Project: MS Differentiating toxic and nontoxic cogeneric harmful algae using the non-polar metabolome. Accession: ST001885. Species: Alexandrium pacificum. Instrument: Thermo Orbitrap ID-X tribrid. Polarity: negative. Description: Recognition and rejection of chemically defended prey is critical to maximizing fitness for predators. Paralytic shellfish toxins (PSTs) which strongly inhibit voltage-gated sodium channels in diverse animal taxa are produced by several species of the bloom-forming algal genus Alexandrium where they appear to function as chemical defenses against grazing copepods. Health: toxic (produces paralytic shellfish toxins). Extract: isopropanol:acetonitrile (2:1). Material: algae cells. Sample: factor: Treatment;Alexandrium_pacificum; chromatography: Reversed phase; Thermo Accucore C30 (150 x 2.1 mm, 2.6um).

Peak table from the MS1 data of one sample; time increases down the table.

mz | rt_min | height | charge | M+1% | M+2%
607.458 | 4.43 | 1.5e5 | - | - | -
1197.911 | 4.43 | 1.4e5 | 1 | 59 | -
713.492 | 4.43 | 1.0e5 | - | - | -
882.683 | 4.43 | 9.0e4 | - | - | -
777.636 | 4.43 | 8.5e4 | - | - | -
663.593 | 4.44 | 4.3e5 | 1 | 45 | -
1185.994 | 4.44 | 3.6e5 | 1 | 85 | 36
565.047 | 4.44 | 1.3e5 | - | - | -
770.577 | 4.44 | 1.2e5 | - | - | -
1139.034 | 4.44 | 9.0e4 | 1 | 85 | -
501.036 | 4.44 | 8.9e4 | - | - | -
986.522 | 4.45 | 5.2e5 | - | - | -
636.277 | 4.45 | 2.3e5 | - | - | -
552.465 | 4.45 | 1.7e5 | - | - | -
770.480 | 4.45 | 1.4e5 | - | - | -
915.546 | 4.45 | 1.4e5 | - | - | -
916.549 | 4.45 | 1.4e5 | - | - | -
479.091 | 4.45 | 9.4e4 | - | - | -
1184.997 | 4.45 | 9.1e4 | - | - | -
746.488 | 4.46 | 3.3e5 | 1 | 38 | -
678.551 | 4.46 | 2.7e5 | - | - | -
689.511 | 4.46 | 1.7e5 | - | - | -
755.531 | 4.46 | 1.0e5 | - | - | -
754.493 | 4.46 | 1.0e5 | - | - | -
594.554 | 4.47 | 3.4e5 | 1 | 20 | -
731.522 | 4.47 | 2.3e5 | 1 | 61 | -
769.574 | 4.47 | 1.9e5 | - | - | -
688.425 | 4.47 | 1.7e5 | - | - | -
170.833 | 4.47 | 1.6e5 | - | - | -
689.547 | 4.48 | 2.4e5 | 1 | 46 | -
1337.026 | 4.48 | 2.2e5 | 1 | 102 | 42
1213.984 | 4.48 | 2.1e5 | 1 | 82 | 32
630.487 | 4.48 | 2.1e5 | - | - | -
837.529 | 4.48 | 1.8e5 | 1 | 49 | -
1007.612 | 4.48 | 1.6e5 | - | - | -
529.281 | 4.48 | 1.6e5 | - | - | -
480.451 | 4.48 | 1.0e5 | - | - | -
609.546 | 4.48 | 9.8e4 | - | - | -
798.537 | 4.49 | 5.2e5 | 1 | 43 | 15
485.274 | 4.49 | 4.3e5 | - | - | -
